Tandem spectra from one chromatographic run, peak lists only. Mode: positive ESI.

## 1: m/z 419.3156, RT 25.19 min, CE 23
68.884 (72), 107.939 (90), 134.987 (69), 168.101 (67), 253.752 (88), 282.904 (100), 303.305 (80)

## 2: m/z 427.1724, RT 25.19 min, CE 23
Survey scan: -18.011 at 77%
107.874 (21), 143.081 (21), 150.974 (26), 399.012 (21), 427.172 (100)

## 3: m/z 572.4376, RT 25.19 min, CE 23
86.878 (90), 152.841 (83), 183.807 (85), 219.001 (100), 300.892 (89), 324.745 (79), 412.309 (84), 461.809 (83), 534.451 (87), 572.440 (95)

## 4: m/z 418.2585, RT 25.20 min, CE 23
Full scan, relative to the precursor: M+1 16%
50.735 (83), 57.347 (75), 59.635 (90), 61.784 (76), 77.464 (100), 79.057 (72), 93.584 (91), 301.004 (77)

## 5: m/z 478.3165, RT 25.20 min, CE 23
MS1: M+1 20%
51.054 (88), 245.149 (89), 344.790 (92), 385.865 (100)

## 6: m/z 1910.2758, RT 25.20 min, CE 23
182.051 (57), 202.089 (100), 226.960 (68), 250.875 (58), 408.425 (65), 510.387 (59), 537.700 (64), 567.727 (62), 960.607 (68), 1063.981 (65), 1205.369 (71), 1333.182 (75)

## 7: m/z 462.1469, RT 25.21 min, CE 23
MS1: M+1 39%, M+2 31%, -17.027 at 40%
87.053 (81), 122.949 (87), 146.962 (87), 189.925 (76), 198.096 (95), 218.063 (100)

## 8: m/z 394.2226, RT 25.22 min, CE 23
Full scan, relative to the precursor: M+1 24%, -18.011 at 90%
79.080 (76), 99.066 (93), 118.960 (100), 184.779 (91), 217.816 (77), 237.740 (87), 273.309 (76), 295.864 (81)

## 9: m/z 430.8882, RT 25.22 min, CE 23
53.020 (39), 151.017 (44), 309.193 (40), 360.029 (50), 361.028 (100), 376.204 (40), 411.145 (50)

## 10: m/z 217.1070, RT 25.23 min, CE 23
56.050 (22), 66.059 (21), 144.979 (26), 146.990 (25), 155.070 (34), 182.831 (24), 217.107 (100)

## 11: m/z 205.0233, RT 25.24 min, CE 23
88.978 (26), 96.088 (13), 128.943 (12), 205.023 (100)

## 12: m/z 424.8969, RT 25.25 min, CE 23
53.000 (93), 53.984 (95), 114.946 (90), 165.102 (85), 238.243 (100), 344.927 (100)

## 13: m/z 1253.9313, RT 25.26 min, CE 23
229.012 (87), 310.674 (86), 446.138 (75), 551.726 (81), 768.270 (93), 868.978 (91), 889.012 (100)

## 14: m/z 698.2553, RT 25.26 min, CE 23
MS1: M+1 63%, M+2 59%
91.115 (62), 118.126 (59), 184.988 (62), 239.094 (100), 295.104 (68), 369.123 (99), 584.029 (64), 599.393 (78)

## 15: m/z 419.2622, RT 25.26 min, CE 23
68.079 (66), 68.917 (81), 80.949 (65), 85.028 (68), 85.962 (70), 88.978 (100), 226.065 (71), 230.801 (77), 343.326 (67), 350.892 (70)

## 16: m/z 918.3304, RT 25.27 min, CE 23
113.156 (80), 115.180 (77), 146.487 (100), 152.089 (80), 236.497 (75), 255.695 (72), 284.895 (81), 360.416 (94), 489.639 (73)

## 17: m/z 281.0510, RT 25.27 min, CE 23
59.901 (60), 141.118 (61), 166.182 (56), 191.144 (53), 202.066 (100), 263.893 (72)

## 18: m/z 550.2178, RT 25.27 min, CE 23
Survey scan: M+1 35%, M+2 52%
99.030 (80), 119.865 (76), 170.872 (76), 212.118 (85), 289.332 (76), 317.290 (73), 401.494 (100)

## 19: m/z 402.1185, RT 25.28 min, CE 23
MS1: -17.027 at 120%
96.086 (71), 153.919 (76), 204.027 (100), 221.178 (58), 333.984 (87), 351.979 (71), 383.876 (73)

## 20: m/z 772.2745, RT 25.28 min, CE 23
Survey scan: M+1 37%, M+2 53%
101.044 (86), 184.074 (100), 187.980 (88), 236.866 (98), 242.763 (96)

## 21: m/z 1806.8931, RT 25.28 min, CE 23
193.842 (83), 198.920 (100), 533.154 (90), 656.125 (93), 708.348 (99), 760.717 (100), 779.591 (83)

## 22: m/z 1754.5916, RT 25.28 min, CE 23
163.200 (74), 163.209 (91), 231.436 (89), 256.818 (72), 265.453 (79), 276.884 (79), 289.609 (76), 296.709 (67), 319.854 (67), 481.147 (100), 940.849 (75)

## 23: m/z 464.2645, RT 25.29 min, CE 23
76.035 (90), 143.161 (100), 287.971 (83), 310.717 (85)

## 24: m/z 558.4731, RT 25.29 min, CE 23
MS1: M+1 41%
151.814 (91), 151.824 (83), 503.019 (100), 550.732 (92)

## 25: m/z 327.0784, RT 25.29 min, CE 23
76.024 (35), 76.792 (36), 102.155 (38), 182.404 (42), 200.468 (44), 308.444 (36), 327.078 (100)

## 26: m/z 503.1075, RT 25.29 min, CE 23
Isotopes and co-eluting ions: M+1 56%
56.921 (22), 59.014 (24), 81.953 (23), 149.045 (34), 167.055 (35), 280.910 (25), 280.930 (24), 281.051 (34), 294.849 (24), 299.062 (92), 358.997 (23), 359.030 (28), 415.037 (100)

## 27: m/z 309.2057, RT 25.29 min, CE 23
65.081 (92), 76.084 (88), 133.943 (100), 139.090 (95), 144.926 (77), 301.355 (95)

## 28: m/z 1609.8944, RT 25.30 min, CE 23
307.849 (94), 352.865 (97), 589.294 (100), 646.312 (99)

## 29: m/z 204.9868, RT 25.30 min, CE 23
49.029 (9), 58.015 (9), 72.895 (9), 88.978 (22), 204.987 (100)

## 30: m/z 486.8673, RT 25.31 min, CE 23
65.078 (95), 79.883 (94), 171.024 (93), 193.933 (95), 292.342 (94), 446.347 (100)

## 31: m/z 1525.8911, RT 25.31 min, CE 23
192.026 (88), 265.383 (100), 275.121 (85), 1206.734 (94)

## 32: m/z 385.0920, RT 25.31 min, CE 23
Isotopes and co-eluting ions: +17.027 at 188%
187.877 (8), 202.089 (15), 356.798 (8), 385.092 (100)

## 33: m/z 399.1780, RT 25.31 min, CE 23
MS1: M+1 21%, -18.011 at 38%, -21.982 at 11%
50.249 (3), 54.411 (3), 69.567 (3), 77.843 (3), 106.606 (2), 114.278 (2), 140.791 (3), 153.467 (2), 254.816 (2), 333.546 (3), 399.178 (100)

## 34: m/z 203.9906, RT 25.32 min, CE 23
61.088 (13), 135.173 (15), 203.991 (100)

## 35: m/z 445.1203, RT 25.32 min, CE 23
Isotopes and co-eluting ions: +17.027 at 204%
98.129 (62), 136.093 (64), 190.124 (67), 359.030 (100), 366.988 (71), 429.089 (75)

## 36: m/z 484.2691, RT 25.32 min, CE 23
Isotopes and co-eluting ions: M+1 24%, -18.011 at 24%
82.022 (55), 140.165 (54), 283.181 (53), 286.329 (54), 337.277 (58), 345.759 (52), 466.830 (57), 484.274 (100)

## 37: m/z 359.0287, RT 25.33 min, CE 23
149.920 (92), 153.087 (100), 175.014 (98), 204.874 (95), 229.740 (98)

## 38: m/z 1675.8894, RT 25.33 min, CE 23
197.723 (73), 346.665 (83), 348.672 (85), 526.392 (77), 528.007 (100), 560.731 (81), 743.455 (77), 825.884 (85), 1119.266 (83), 1635.939 (78)

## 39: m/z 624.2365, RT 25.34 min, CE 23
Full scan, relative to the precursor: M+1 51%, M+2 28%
84.061 (92), 117.933 (84), 127.111 (99), 457.449 (100), 573.619 (93)

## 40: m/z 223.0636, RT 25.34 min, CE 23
94.887 (13), 193.838 (14), 196.246 (14), 223.064 (100)

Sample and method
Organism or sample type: Homo sapiens
Mass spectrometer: Thermo Orbitrap Exploris 240
Study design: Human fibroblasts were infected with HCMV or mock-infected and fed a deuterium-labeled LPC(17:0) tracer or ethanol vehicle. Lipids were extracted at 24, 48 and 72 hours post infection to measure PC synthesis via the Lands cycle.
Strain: HFF-hTERT fibroblasts
Material: cultured fibroblast cells
Treatment: HCMV infection (TB40/E-GFP)
Time: 48 hours post infection
Data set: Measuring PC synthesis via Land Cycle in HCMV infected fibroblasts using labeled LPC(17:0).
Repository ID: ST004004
